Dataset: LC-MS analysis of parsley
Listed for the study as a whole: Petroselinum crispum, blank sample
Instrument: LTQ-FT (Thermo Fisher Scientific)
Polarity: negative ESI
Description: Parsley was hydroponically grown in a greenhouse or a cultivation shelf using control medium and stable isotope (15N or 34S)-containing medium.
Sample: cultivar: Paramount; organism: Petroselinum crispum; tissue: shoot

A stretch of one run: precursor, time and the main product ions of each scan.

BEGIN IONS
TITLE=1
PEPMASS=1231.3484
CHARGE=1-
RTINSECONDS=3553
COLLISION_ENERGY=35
469.3442 28
617.2199 19
761.0623 29
779.1245 25
923.1025 47
1067.1587 73
1087.1350 100
1129.0710 21
1169.0659 24
1213.2352 57
END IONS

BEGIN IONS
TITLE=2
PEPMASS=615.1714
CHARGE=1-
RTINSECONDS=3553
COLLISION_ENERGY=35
309.2296 9
428.2889 11
429.3031 12
471.1857 43
472.2465 38
473.1033 100
515.2184 23
555.1783 13
573.2300 8
599.2522 15
END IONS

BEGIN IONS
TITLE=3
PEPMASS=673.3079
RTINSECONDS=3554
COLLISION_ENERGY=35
337.0613 4
573.3314 100
597.0803 3
629.2788 2
641.2180 12
655.2047 2
END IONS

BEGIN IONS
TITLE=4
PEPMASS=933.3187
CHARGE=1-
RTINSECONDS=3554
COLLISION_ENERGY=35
355.1309 3
397.1731 5
415.3528 8
623.3051 5
739.2520 7
757.3257 100
771.2906 3
799.2523 54
809.3234 4
889.3467 9
END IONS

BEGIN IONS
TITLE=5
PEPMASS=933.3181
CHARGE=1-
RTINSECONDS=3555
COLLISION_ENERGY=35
397.2230 4
415.1740 8
433.1510 2
623.2319 4
739.3824 6
757.3356 100
771.3550 4
799.1605 52
809.3629 3
889.3176 12
END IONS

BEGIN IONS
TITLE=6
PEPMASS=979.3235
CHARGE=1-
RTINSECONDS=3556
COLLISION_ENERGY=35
319.1180 15
433.3013 33
545.1650 100
546.3739 29
613.2137 16
742.4057 22
798.4189 18
934.3073 35
935.2376 61
961.2527 22
END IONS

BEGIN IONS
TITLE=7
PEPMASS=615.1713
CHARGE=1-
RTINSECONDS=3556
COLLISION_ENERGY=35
307.1786 9
308.2287 9
427.3609 9
429.2065 16
471.1585 42
472.1947 39
473.2556 100
515.1971 21
555.1576 15
599.3002 15
END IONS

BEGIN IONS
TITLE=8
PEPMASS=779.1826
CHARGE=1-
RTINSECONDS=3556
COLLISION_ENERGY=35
559.4102 32
563.0353 23
605.0934 16
645.2427 22
693.2067 31
719.1268 22
732.7580 30
734.0887 14
735.3191 100
760.4086 19
END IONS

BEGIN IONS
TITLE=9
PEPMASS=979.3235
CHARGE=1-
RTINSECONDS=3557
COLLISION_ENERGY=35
478.8131 70
509.5638 39
545.4502 52
566.4118 30
667.9995 49
700.4197 41
743.9560 28
920.1949 38
944.5793 55
962.3926 100
END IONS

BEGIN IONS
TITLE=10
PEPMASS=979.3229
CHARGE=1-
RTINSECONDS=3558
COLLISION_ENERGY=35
337.1438 34
545.4216 45
587.4097 37
755.5389 62
798.7206 40
803.6942 47
893.3734 28
929.2911 51
935.3107 53
961.1643 100
END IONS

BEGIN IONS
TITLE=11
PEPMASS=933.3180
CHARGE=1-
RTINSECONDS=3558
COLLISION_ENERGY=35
397.2202 6
415.2444 7
416.3398 5
739.9230 8
740.5489 6
757.4003 49
758.3095 100
799.1439 14
800.2579 57
890.3451 13
END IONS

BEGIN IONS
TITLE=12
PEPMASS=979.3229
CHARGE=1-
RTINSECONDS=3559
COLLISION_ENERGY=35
365.2868 100
562.9244 75
656.3664 48
670.9190 36
770.5266 39
785.1838 46
877.5045 70
920.4498 36
936.2291 32
961.9827 39
END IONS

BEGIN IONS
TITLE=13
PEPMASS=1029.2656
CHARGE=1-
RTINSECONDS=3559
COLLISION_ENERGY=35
942.1718 3
944.3204 3
983.1204 2
985.4805 14
986.1719 100
1011.8981 4
END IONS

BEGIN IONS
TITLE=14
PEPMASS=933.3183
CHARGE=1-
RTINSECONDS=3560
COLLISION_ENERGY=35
397.1588 4
415.1492 7
416.2483 5
740.3583 8
757.4360 58
758.2810 100
772.3483 5
799.2897 21
800.2372 60
890.2991 15
END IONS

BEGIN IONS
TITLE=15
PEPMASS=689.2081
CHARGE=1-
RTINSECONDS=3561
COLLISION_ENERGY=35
527.0677 3
545.1667 16
587.1672 98
605.2344 3
629.3149 12
647.1981 100
END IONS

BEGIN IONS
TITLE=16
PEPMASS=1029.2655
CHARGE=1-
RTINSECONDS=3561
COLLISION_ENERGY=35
822.0586 3
985.3271 5
986.0627 100
END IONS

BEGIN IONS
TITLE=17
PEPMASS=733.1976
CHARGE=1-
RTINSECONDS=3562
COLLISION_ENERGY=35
587.2055 100
END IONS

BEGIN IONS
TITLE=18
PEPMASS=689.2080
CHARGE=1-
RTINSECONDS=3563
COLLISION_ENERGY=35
527.2953 4
545.3115 14
587.2360 88
605.2451 2
629.1990 12
647.2333 100
END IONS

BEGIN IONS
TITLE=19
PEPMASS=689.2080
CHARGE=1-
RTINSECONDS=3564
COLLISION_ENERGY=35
527.2167 3
545.1807 13
546.2568 5
587.1899 85
588.3291 33
605.1986 3
629.1882 12
630.2725 5
647.1784 100
648.2759 46
END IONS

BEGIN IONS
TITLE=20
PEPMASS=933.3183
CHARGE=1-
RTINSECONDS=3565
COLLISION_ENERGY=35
415.1135 6
624.2536 5
757.4012 16
758.2457 43
759.2882 100
799.4622 5
800.3176 27
801.2925 55
848.3127 6
891.4107 16
END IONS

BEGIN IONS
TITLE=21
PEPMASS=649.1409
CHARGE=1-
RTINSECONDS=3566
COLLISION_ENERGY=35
269.2151 4
545.5058 4
546.3008 9
547.2390 12
587.2427 3
589.2587 5
603.3715 4
604.3436 10
605.2338 100
631.4637 4
END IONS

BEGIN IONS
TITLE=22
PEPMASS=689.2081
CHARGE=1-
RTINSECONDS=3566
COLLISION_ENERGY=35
527.2492 3
545.2454 11
546.3056 5
587.2072 74
588.2963 28
605.1618 2
629.1762 12
630.2543 6
647.2159 100
648.2001 37
END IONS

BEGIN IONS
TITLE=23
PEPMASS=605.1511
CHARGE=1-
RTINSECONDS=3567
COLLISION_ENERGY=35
269.1474 100
311.2157 5
443.1829 5
455.1354 3
473.2264 31
545.1710 34
563.1579 81
END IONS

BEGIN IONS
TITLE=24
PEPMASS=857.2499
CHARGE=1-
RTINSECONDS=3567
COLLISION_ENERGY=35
523.6428 3
535.2948 3
587.3704 10
653.7546 3
681.3760 3
797.3565 5
813.2077 100
815.2811 4
829.5037 4
838.2930 3
END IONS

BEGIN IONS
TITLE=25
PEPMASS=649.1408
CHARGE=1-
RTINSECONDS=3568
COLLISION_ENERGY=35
505.0081 2
546.1041 18
547.2547 9
562.8987 3
588.2388 6
603.6677 3
605.0896 100
606.4885 2
630.3284 10
631.4329 6
END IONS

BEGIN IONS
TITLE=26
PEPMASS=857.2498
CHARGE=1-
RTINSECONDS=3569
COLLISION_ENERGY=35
527.3714 3
681.6145 3
767.1735 8
771.4927 5
797.3132 7
813.3339 100
815.0563 4
834.7419 4
838.3100 3
839.3409 12
END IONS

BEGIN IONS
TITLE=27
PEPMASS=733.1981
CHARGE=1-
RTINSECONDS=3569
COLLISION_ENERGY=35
602.2421 28
626.9874 30
644.0358 26
648.1885 26
673.2930 41
686.7357 26
690.1137 100
697.2999 31
715.3986 32
716.4841 40
END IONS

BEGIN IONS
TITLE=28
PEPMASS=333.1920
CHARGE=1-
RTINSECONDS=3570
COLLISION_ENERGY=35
219.1057 8
268.0646 15
271.1091 7
273.0703 16
287.2549 13
289.0822 14
297.0373 20
299.1559 8
305.1252 11
315.3125 100
END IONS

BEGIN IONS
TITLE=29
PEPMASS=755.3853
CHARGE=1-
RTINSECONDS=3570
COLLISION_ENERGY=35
593.2581 2
711.5024 100
END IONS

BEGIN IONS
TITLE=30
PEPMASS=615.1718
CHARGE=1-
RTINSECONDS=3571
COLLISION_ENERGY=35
307.1705 12
325.1286 5
427.1730 19
451.1290 8
469.1396 37
471.1487 100
509.2782 5
513.2328 20
553.2529 10
571.2619 5
END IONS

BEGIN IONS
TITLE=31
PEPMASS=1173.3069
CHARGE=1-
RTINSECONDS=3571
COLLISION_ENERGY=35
1087.1082 2
1129.1721 100
END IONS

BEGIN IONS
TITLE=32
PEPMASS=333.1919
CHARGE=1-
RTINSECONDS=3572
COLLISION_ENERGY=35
209.2065 6
236.8169 8
253.1597 6
257.2307 7
271.3100 5
297.3588 28
314.3151 8
315.2747 100
317.1776 10
317.9572 10
END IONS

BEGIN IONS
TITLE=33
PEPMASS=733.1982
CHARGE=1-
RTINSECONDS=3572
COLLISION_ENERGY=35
436.4790 17
572.5901 23
618.3064 23
644.3939 15
648.3209 15
649.8659 18
673.7103 42
688.2513 25
690.2786 100
715.8492 50
END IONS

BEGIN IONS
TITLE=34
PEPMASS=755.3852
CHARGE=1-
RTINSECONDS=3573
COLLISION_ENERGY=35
593.2241 3
711.4619 100
END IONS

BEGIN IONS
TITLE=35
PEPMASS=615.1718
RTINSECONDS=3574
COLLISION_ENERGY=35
307.1978 13
325.1321 6
349.1685 6
427.2863 25
451.3170 8
469.1930 43
471.1578 100
513.1015 19
543.2112 7
553.2168 12
END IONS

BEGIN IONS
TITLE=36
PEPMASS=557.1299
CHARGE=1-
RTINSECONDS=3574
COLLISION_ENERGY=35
349.2404 3
471.0389 3
513.1214 100
535.0583 5
END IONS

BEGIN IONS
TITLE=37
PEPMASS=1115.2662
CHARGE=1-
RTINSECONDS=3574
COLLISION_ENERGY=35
985.2437 2
1027.1368 100
1028.9965 3
1070.9541 15
END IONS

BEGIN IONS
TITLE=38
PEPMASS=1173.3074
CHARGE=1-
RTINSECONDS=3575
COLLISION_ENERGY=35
761.0597 2
965.0276 3
1087.3096 3
1111.0901 2
1129.1654 100
END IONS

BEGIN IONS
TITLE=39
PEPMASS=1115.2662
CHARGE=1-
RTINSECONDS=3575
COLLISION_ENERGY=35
771.3456 2
843.4995 2
865.4312 3
1028.4622 16
1029.1442 100
1073.0186 10
1098.4935 2
1099.4761 2
END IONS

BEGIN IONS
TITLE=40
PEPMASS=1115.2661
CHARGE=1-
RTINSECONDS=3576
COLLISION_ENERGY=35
1027.0913 100
1029.0505 4
1070.9237 21
END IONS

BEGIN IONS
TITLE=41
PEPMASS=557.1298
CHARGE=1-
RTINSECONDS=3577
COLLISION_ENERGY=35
349.2817 2
471.1663 3
513.1003 100
534.9855 3
END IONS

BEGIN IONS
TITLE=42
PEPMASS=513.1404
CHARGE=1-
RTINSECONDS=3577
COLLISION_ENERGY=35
162.9760 46
211.0843 5
325.1459 2
349.1440 100
367.1619 27
469.2131 33
END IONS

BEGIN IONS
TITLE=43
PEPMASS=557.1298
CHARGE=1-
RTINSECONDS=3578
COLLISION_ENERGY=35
513.2011 100
514.2007 47
535.0555 5
535.6686 7
END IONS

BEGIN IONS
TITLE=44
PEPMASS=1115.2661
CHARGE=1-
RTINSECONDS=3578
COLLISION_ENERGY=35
921.7067 2
1027.2886 3
1028.4290 11
1029.0564 100
1030.8818 10
1055.0597 2
1072.8982 17
1099.2202 2
END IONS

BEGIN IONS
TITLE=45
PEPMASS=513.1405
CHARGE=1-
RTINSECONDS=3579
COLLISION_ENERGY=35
163.0506 53
211.1876 4
291.1500 2
307.1021 2
349.1400 100
367.1053 42
469.1354 31
495.3006 2
END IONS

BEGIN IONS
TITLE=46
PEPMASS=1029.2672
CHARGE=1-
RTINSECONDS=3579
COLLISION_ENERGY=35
291.1488 4
659.1033 2
702.9242 4
820.9827 2
985.1423 100
END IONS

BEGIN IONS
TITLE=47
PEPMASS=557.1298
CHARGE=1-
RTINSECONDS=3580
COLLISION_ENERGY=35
513.1412 100
514.1044 44
535.3560 12
END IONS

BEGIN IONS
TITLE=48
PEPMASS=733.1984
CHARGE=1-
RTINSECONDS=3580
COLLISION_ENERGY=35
599.3622 35
642.0508 24
647.0103 33
673.5098 40
687.0029 60
687.6498 28
688.5024 29
711.1597 34
714.2094 33
715.3255 100
END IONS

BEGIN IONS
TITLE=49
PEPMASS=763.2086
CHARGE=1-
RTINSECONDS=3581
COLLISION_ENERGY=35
617.2034 12
719.1408 100
END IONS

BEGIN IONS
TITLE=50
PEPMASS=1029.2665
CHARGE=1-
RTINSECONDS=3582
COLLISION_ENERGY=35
291.1524 5
659.1494 3
985.1019 100
1010.9222 2
END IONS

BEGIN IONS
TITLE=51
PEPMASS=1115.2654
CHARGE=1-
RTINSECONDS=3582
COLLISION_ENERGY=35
985.7450 3
1027.5095 23
1028.1664 100
1029.5024 3
1030.1906 3
1071.9843 23
1098.0149 4
END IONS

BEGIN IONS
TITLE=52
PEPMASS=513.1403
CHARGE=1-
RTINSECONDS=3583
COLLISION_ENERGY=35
163.0004 67
164.1267 15
211.2170 2
349.1381 100
350.1882 58
367.1520 40
368.2500 26
469.1203 16
470.2011 19
492.2555 3
END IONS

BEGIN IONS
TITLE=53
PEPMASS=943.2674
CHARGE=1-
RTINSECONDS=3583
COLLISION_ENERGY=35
291.1031 5
325.1587 10
327.2784 10
453.2674 7
471.1660 12
617.0617 11
635.1408 10
779.2043 100
899.2676 5
925.1530 17
END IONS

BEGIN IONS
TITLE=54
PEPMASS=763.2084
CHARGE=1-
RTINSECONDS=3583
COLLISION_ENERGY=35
617.1874 8
717.8220 3
719.0588 100
744.1736 2
END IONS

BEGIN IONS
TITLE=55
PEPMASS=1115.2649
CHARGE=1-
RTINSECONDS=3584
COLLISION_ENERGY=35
1027.2040 18
1028.1636 100
1029.7854 4
1071.1385 5
1072.0555 18
END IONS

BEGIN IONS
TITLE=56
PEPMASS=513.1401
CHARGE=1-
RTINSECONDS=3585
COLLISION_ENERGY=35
163.0247 63
164.0216 27
211.0355 3
349.1303 85
350.1201 100
367.1389 43
368.2347 53
469.2504 7
470.1448 38
492.3284 3
END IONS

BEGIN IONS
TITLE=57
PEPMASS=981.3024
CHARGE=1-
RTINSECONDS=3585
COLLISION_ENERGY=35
433.0063 20
545.2621 25
564.1754 18
645.5471 31
673.3143 100
717.3767 24
787.5806 27
860.3911 21
894.5643 83
962.7892 21
END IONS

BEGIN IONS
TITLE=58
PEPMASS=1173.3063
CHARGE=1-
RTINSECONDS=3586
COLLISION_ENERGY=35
966.1292 2
1088.2339 4
1129.4775 12
1130.1802 100
END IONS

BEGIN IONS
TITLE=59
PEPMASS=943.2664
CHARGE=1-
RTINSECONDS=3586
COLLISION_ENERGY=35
291.1670 6
325.0869 7
327.1794 14
453.1215 10
471.0797 9
617.0976 13
635.2177 12
779.1127 100
899.3345 7
925.2204 12
END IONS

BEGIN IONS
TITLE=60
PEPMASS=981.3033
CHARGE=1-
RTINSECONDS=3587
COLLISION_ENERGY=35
433.3149 29
461.1059 34
509.2210 37
673.0293 59
755.1364 40
849.2742 45
894.5659 100
937.2280 29
963.2633 59
966.3169 31
END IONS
